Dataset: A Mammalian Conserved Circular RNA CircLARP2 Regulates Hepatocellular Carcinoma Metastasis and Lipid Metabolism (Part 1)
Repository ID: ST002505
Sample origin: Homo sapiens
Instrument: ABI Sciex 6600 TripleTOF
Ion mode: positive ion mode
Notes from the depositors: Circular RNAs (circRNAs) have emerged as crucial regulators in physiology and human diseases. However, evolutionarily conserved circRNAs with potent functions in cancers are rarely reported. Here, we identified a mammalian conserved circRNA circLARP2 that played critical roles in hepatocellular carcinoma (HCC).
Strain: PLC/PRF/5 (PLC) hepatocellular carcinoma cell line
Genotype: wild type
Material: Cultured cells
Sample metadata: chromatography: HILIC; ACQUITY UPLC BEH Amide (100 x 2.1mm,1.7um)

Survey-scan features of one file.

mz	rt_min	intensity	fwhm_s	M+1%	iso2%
858.7526	16.81	1.5e7	10	64	-
886.7839	16.81	9.2e6	8	59	-
972.7991	16.81	5.4e6	12	78	-
1001.8336	16.81	2.3e6	10	48	-
409.3818	16.81	2.1e6	5	-	-
1493.9726	16.81	1.8e6	7	79	-
925.8021	16.83	2.1e7	6	41	12
1482.0382	16.83	4.0e6	10	-	-
1006.8199	16.83	3.2e6	5	56	-
597.4866	16.83	2.8e6	8	38	-
879.7406	16.83	2.5e6	7	-	-
1499.9775	16.83	1.8e6	7	83	52
980.8031	16.84	8.5e6	4	74	26
996.7974	16.84	1.9e6	3	-	-
1026.8439	16.84	1.8e6	25	-	-
952.7728	16.85	1.4e7	5	78	25
695.5017	16.85	1.1e7	5	56	15
978.7889	16.85	4.8e6	6	84	-
962.8146	16.85	4.2e6	6	84	32
778.7629	16.85	3.9e6	6	57	-
804.7782	16.85	3.6e6	6	-	-
875.7097	16.85	3.5e6	6	58	-
786.7679	16.85	3.0e6	5	69	20
913.8026	16.85	2.1e6	6	-	-
752.7107	16.85	1.7e6	5	-	-
908.7686	16.86	1.4e7	5	61	-
936.7966	16.86	7.3e6	6	57	-
1439.9894	16.86	3.8e6	11	77	-
1483.0440	16.86	3.7e6	8	-	-
883.7565	16.86	2.5e6	17	-	-
453.4296	16.86	1.7e6	4	-	-
717.6740	16.86	1.6e6	5	-	-
934.7838	16.88	1.1e7	5	70	-
1436.0386	16.88	7.2e6	12	51	-
1391.9914	16.88	4.2e6	8	96	69
1444.0235	16.90	1.8e7	8	95	-
1461.0500	16.90	1.6e7	9	65	37
1418.0072	16.90	1.3e7	9	-	-
878.8120	16.90	5.6e6	6	63	-
773.6611	16.90	5.1e6	6	44	-
1063.9125	16.90	4.8e6	10	67	-
1466.0030	16.90	4.6e6	10	89	53
998.8145	16.90	3.9e6	12	-	-
1602.3803	16.90	3.5e6	4	97	75
617.5488	16.90	2.9e6	10	-	-
1597.4246	16.90	2.7e6	4	125	-
592.5370	16.90	2.6e6	10	-	-
1576.3656	16.90	1.9e6	3	-	-
904.8296	16.91	7.6e6	8	66	30
815.6510	16.91	6.3e6	7	49	-
864.7982	16.91	4.5e6	6	56	-
803.7114	16.91	4.5e6	7	65	-
1024.8311	16.91	3.1e6	8	57	-
890.8145	16.92	6.3e6	8	63	-
1628.3954	16.92	4.2e6	5	103	66
1011.8806	16.92	2.7e6	7	74	-
1623.4416	16.92	2.6e6	5	118	65
1650.4610	16.92	2.2e6	6	-	-
906.7617	16.92	1.7e6	5	-	-
841.6663	16.94	1.4e7	7	59	24
877.7954	16.94	1.0e7	10	-	-
867.6825	16.94	9.1e6	7	57	22
1037.8953	16.94	6.5e6	10	74	32
829.7257	16.94	5.0e6	10	72	22
1654.4113	16.94	2.9e6	5	101	85
928.7420	16.94	2.9e6	7	-	-
664.4555	16.94	2.5e6	95	-	-
1470.0372	16.94	2.4e6	9	-	-
999.8178	16.94	2.2e6	18	-	-
1488.0707	16.94	1.6e6	12	132	-
930.8453	16.95	4.9e6	11	68	27
902.7253	16.95	2.2e6	12	-	-
1351.3706	16.96	2.4e6	4	99	58
217.1065	16.96	1.9e6	119	-	-
877.7234	16.98	2.0e7	9	58	21
1449.9669	16.98	1.8e6	10	-	-
982.8190	16.99	5.8e6	5	75	-
609.5226	16.99	3.5e6	5	46	-
959.7434	16.99	2.4e6	5	-	-
1427.9896	17.01	1.5e7	10	-	-
954.7902	17.01	1.3e7	5	81	42
893.6981	17.01	3.4e6	9	62	-
1410.0217	17.01	2.4e6	19	-	-
746.8463	17.01	2.2e6	5	-	-
884.7676	17.02	1.4e7	9	72	-
1454.0036	17.02	1.2e7	11	88	-
671.5021	17.02	6.1e6	6	46	20
697.5172	17.02	4.1e6	4	41	-
747.8493	17.02	1.8e6	4	-	-
855.7415	17.03	6.7e6	9	59	23
928.7734	17.03	6.0e6	3	90	-
956.8600	17.03	3.1e6	7	67	-
942.8470	17.03	2.8e6	7	65	-
264.2679	17.03	2.7e6	4	-	-
1475.0656	17.04	2.5e7	9	97	57
910.7835	17.04	1.9e7	6	60	-
1428.9937	17.04	1.4e7	10	-	-
520.5076	17.04	9.7e6	6	44	-
1480.0194	17.04	7.8e6	12	87	-
1379.9924	17.04	3.3e6	7	72	35
904.7386	17.04	3.2e6	5	-	-
1503.0976	17.04	2.5e6	9	81	54
1397.0182	17.04	2.0e6	6	78	-
1077.9274	17.05	2.4e7	7	72	32
599.5020	17.05	1.7e7	8	42	-
742.6485	17.05	5.1e6	6	63	-
1411.2010	17.05	4.8e6	5	121	70
992.8611	17.05	2.5e6	4	56	-
257.2257	17.05	2.1e6	6	-	-
1485.0571	17.05	1.8e6	9	-	-
479.4446	17.05	1.7e6	5	-	-
719.5719	17.06	2.8e7	5	47	13
623.5017	17.06	1.2e7	5	42	-
905.7580	17.06	9.0e6	4	55	22
881.7589	17.06	5.6e6	9	-	-
697.5904	17.06	4.4e6	5	49	-
1000.8300	17.06	3.8e6	9	65	-
259.2413	17.06	2.7e6	4	-	-
546.5233	17.06	2.6e6	4	-	-
243.2102	17.06	2.5e6	5	-	-
631.5643	17.06	2.5e6	9	56	-
1006.8753	17.06	2.2e6	8	80	-
1032.8939	17.06	2.0e6	5	-	-
201.1631	17.06	1.8e6	4	-	-
233.2256	17.06	1.6e6	3	-	-
649.5173	17.08	1.7e7	5	59	-
927.7392	17.08	1.7e7	5	57	-
931.7521	17.08	1.4e7	5	68	24
953.7559	17.08	1.0e7	6	58	-
901.7265	17.08	4.3e6	6	60	-
943.7133	17.08	2.7e6	6	81	-
969.7272	17.08	2.6e6	6	80	-
735.5462	17.08	2.5e6	4	53	-
287.2726	17.08	2.0e6	5	-	-
782.7213	17.09	2.2e7	7	58	19
509.4553	17.09	1.2e7	6	34	-
1006.8190	17.09	1.6e6	4	102	-
1025.8962	17.10	1.9e7	7	66	28
537.4872	17.10	1.2e7	7	46	10
852.7492	17.10	5.0e6	4	69	-
918.8454	17.10	4.7e6	6	-	-
980.8044	17.10	4.4e6	6	86	-
723.5349	17.10	3.3e6	5	55	-
892.8260	17.10	2.6e6	5	78	-
507.4760	17.10	2.0e6	6	-	-
829.6669	17.10	2.0e6	6	-	-
1080.9386	17.10	1.7e6	9	-	-
878.7615	17.11	2.6e7	5	65	-
813.6917	17.11	1.4e7	6	55	24
974.8144	17.11	8.6e6	15	81	-
595.4701	17.11	7.7e6	5	41	-
956.8059	17.11	5.6e6	4	63	-
338.3409	17.11	2.7e6	52	-	-
1484.0521	17.11	2.5e6	9	-	-
269.2105	17.11	2.2e6	247	-	-
817.7243	17.11	2.1e6	5	-	-
787.6745	17.11	2.0e6	8	-	-
904.7737	17.12	9.8e6	8	67	-
855.6826	17.12	5.8e6	6	56	-
883.7118	17.12	4.4e6	7	78	-
653.5468	17.12	2.2e6	11	43	-
985.8373	17.12	1.7e6	6	-	-
865.7233	17.14	2.4e7	7	63	20
881.6982	17.14	5.1e6	6	53	-
930.7913	17.14	4.8e6	5	-	-
1438.0547	17.14	2.6e6	9	-	-
1073.8936	17.14	1.9e6	9	-	-
1425.3892	17.14	1.7e6	5	114	98
591.5327	17.15	9.5e6	11	-	-
931.7928	17.15	5.2e6	4	-	-
958.8195	17.15	4.0e6	7	50	-
965.8339	17.15	2.7e6	15	-	-
679.5648	17.15	2.3e6	5	43	-
909.7289	17.15	2.1e6	8	84	-
587.5019	17.16	9.9e6	7	44	-
647.5019	17.16	8.4e6	7	50	-
914.8142	17.17	2.3e7	7	63	-
1442.0070	17.17	2.9e6	7	73	-
955.7704	17.19	9.9e6	5	50	16
891.7388	17.19	8.3e6	7	65	17
878.7233	17.19	6.0e6	6	-	-
1002.8439	17.19	2.9e6	17	-	-
669.5567	17.19	2.8e6	6	53	-
971.7429	17.19	2.3e6	5	66	-
929.7548	17.20	2.7e7	5	61	-
978.8444	17.20	2.2e7	7	66	28
907.7783	17.20	9.8e6	5	27	-
651.5332	17.20	9.6e6	6	52	-
885.7281	17.20	6.1e6	4	-	-
945.7289	17.20	5.4e6	5	65	-
919.7135	17.20	4.9e6	5	65	51
592.5369	17.20	3.5e6	9	-	-
673.5174	17.20	3.4e6	5	66	-
383.3299	17.20	3.0e6	6	38	-
509.4917	17.20	3.0e6	4	-	-
615.5335	17.20	2.9e6	7	47	-
561.5228	17.20	2.8e6	7	-	-
1010.8494	17.20	2.4e6	3	-	-
966.8416	17.20	2.2e6	13	-	-
935.8239	17.20	1.7e6	4	-	-
